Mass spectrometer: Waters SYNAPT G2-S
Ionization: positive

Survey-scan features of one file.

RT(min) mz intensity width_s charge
5.88 1101.132 3.9e4 8 1
5.88 1169.891 3.4e4 8 2
5.88 1169.826 3.3e4 20 -
5.88 1040.014 3.3e4 9 3
5.88 984.960 3.3e4 8 -
5.88 984.698 3.2e4 11 -
5.88 936.463 3.2e4 7 -
5.88 936.363 3.0e4 7 -
5.88 936.413 2.9e4 7 -
5.88 1169.702 2.9e4 7 -
5.88 1100.249 2.7e4 9 -
5.88 1101.014 2.6e4 12 1
5.88 936.513 2.6e4 7 -
5.88 985.329 2.5e4 7 -
5.88 1039.179 2.4e4 8 3
5.88 1169.764 2.3e4 8 -
5.88 935.612 2.0e4 8 2
5.88 985.277 1.8e4 6 -
5.88 935.513 1.7e4 7 -
5.88 984.538 1.5e4 8 -
5.88 935.413 1.3e4 7 -
5.88 891.919 1.2e4 7 -
5.88 1038.734 1.1e4 6 3
5.88 1168.762 1.1e4 9 -
5.88 1099.546 9.7e3 7 -
5.88 1099.481 9.5e3 8 -
5.88 936.013 9.4e3 6 -
5.88 1167.947 8.7e3 9 2
5.88 984.069 8.2e3 6 -
5.88 1107.429 8.0e3 8 1
5.88 891.678 7.5e3 7 3
5.88 1045.736 7.3e3 8 1
5.88 984.118 7.1e3 7 -
5.88 891.154 7.1e3 7 -
5.88 1176.765 7.1e3 11 -
5.88 1047.516 7.0e3 7 -
5.88 1045.902 6.8e3 8 -
5.88 1178.455 6.8e3 7 -
5.90 1101.720 8.9e4 10 -
5.90 1169.391 7.9e4 12 1
5.90 1100.600 7.6e4 9 -
5.90 1169.263 7.1e4 10 -
5.90 1100.482 6.9e4 11 -
5.90 1100.660 6.8e4 10 -
5.90 1169.326 6.8e4 10 -
5.90 1040.570 6.6e4 10 -
5.90 1169.448 6.0e4 10 2
5.90 1169.201 5.5e4 8 -
5.90 1039.401 5.5e4 8 -
5.90 1100.777 4.9e4 10 -
5.90 985.803 4.9e4 8 -
5.90 985.857 4.3e4 8 -
5.90 1039.680 4.1e4 8 2
5.90 1169.076 4.0e4 8 -
5.90 984.855 3.9e4 7 -
5.90 984.906 3.7e4 9 -
5.90 984.801 3.7e4 8 -
5.90 1039.736 3.5e4 12 3
5.90 1101.957 3.5e4 7 -
5.90 1169.641 3.4e4 12 -
5.90 985.962 3.3e4 10 -
5.90 985.064 3.3e4 10 1
5.90 1169.013 3.0e4 12 2
5.90 984.644 2.8e4 8 -
5.90 985.012 2.6e4 10 1
5.90 984.591 2.1e4 8 -
5.90 985.116 2.0e4 10 1
5.90 935.561 2.0e4 7 2
5.90 1039.126 1.9e4 8 3
5.90 935.661 1.8e4 7 2
5.90 935.711 1.7e4 11 2
5.90 1040.960 1.7e4 6 -
5.90 935.760 1.7e4 7 2
5.90 1040.904 1.6e4 11 -
5.90 935.813 1.6e4 7 2
5.90 985.223 1.5e4 7 1
5.90 985.172 1.4e4 7 1
5.90 935.459 1.2e4 7 -
5.90 891.965 1.0e4 10 -
5.90 1038.559 1.0e4 6 3
5.90 1099.603 8.3e3 7 -
5.90 892.061 7.7e3 7 -
5.90 1109.074 7.7e3 6 -
5.90 1107.071 7.5e3 10 -
5.90 1038.515 7.1e3 7 2
5.92 1040.625 7.6e4 11 -
5.92 1101.836 6.9e4 12 -
5.92 1170.515 6.7e4 10 -
5.92 1101.898 4.8e4 9 -
5.92 985.909 4.0e4 8 -
5.92 1170.703 3.9e4 10 -
5.92 1170.765 3.5e4 9 -
5.92 1100.954 2.6e4 8 -
5.92 1102.075 2.1e4 6 -
5.92 1171.013 1.3e4 9 -
5.92 936.763 1.1e4 7 -
5.92 936.812 8.0e3 7 -
5.92 1107.603 7.9e3 12 -
5.92 892.107 6.9e3 8 -
5.95 1107.487 8.9e3 12 -
5.95 1171.138 7.9e3 6 -
5.95 1178.578 6.8e3 6 -
5.98 1101.660 1.8e5 11 -
5.98 1169.147 1.2e5 4 -
5.98 1101.777 9.4e4 13 -
5.98 1100.718 9.4e4 11 -
5.98 1100.424 8.9e4 12 -
5.98 1100.836 8.3e4 12 -
5.98 1170.827 5.4e4 10 -
5.98 1170.957 4.8e4 4 -
5.98 1098.134 4.4e4 6 -
5.98 1100.125 4.0e4 5 -
5.98 1102.192 4.0e4 6 -
5.98 1176.697 3.8e4 4 -
5.98 1181.454 3.0e4 19 -
5.98 1106.597 2.9e4 9 -
5.98 1108.256 2.8e4 4 -
5.98 1171.064 2.6e4 6 -
5.98 1168.890 2.4e4 15 -
5.98 1111.842 2.1e4 4 -
5.98 1108.010 2.1e4 4 1
5.98 1180.523 2.1e4 4 -
5.98 1180.267 2.0e4 6 -
5.98 1178.765 1.9e4 6 -
5.98 1110.961 1.9e4 6 -
5.98 1168.258 1.8e4 4 -
5.98 1107.364 1.6e4 13 -
5.98 1098.423 1.6e4 6 -
5.98 1176.643 1.3e4 10 1
5.98 1112.723 1.3e4 11 -
5.98 1107.780 1.2e4 11 -
5.98 1177.453 1.1e4 12 -
6.00 1101.605 1.8e5 10 -
6.00 1170.645 1.1e5 11 -
6.00 1169.576 1.0e5 11 2
6.00 1100.893 6.2e4 13 -
6.00 1176.515 4.1e4 3 -
6.00 936.561 4.0e4 10 -
6.00 1112.083 3.7e4 10 -
6.00 1045.685 3.6e4 4 -
6.00 1166.820 3.2e4 8 -
6.00 1168.836 3.1e4 4 -
6.00 935.908 2.9e4 6 -
6.00 1107.199 2.9e4 7 1
6.00 1109.126 2.9e4 6 -
6.00 1169.741 2.8e4 10 -
6.00 1175.325 2.5e4 4 1
6.00 1171.209 2.3e4 7 -
6.00 1046.350 2.2e4 12 -
6.00 1166.885 2.1e4 6 -
6.00 1108.135 2.0e4 7 -
6.00 1038.625 1.9e4 12 -
6.00 1106.547 1.4e4 9 -
6.03 1050.570 3.8e4 10 -
6.03 1111.133 2.4e4 6 -
6.05 1112.266 1.3e5 3 -
6.05 1112.365 6.7e4 11 -
6.05 1050.693 5.3e4 4 -
6.05 1122.434 2.9e4 10 -
6.05 1050.907 2.1e4 7 -
6.07 1181.646 8.2e4 8 -
6.07 1181.578 5.7e4 8 -
6.07 1181.715 4.8e4 9 -
6.07 1181.833 4.2e4 8 -
6.07 1097.719 4.1e4 8 -
6.07 1112.017 3.4e4 8 -
6.07 1039.901 3.0e4 7 -
6.07 1112.139 3.0e4 10 -
6.07 1177.575 1.6e4 5 -
6.08 1112.551 4.4e4 6 -
6.10 1112.606 3.0e4 8 -
6.10 1050.738 2.7e4 8 -
6.10 1188.259 1.9e4 4 -
6.10 1039.726 9.9e3 5 -
6.12 1040.511 2.7e4 4 -
6.12 1116.545 1.5e4 6 -
6.12 985.743 1.4e4 4 -
6.14 1112.664 2.5e4 8 -
6.14 1126.348 2.0e4 9 -
6.15 1166.141 2.0e4 5 -
6.19 1100.656 2.7e4 5 -
6.19 1040.177 2.3e4 5 -
6.19 1036.625 1.4e4 5 -
6.19 1039.413 1.1e4 6 -
6.19 1039.680 1.0e4 5 -
6.19 933.254 7.6e3 7 -
6.22 1101.898 3.2e4 11 -
6.22 1112.419 2.7e4 7 -
6.22 1100.358 2.6e4 7 -
6.22 1166.261 1.6e4 6 -
6.22 1097.953 1.2e4 8 -
6.22 1166.324 1.1e4 6 -
6.22 982.059 8.8e3 6 -
6.22 1166.193 8.8e3 6 -
6.22 1169.450 7.7e3 7 -
6.23 1097.663 2.4e4 7 -
6.23 1166.068 1.9e4 8 -
6.23 1100.488 1.8e4 7 -
6.23 1170.078 1.2e4 6 -
6.25 1166.125 3.4e4 5 -
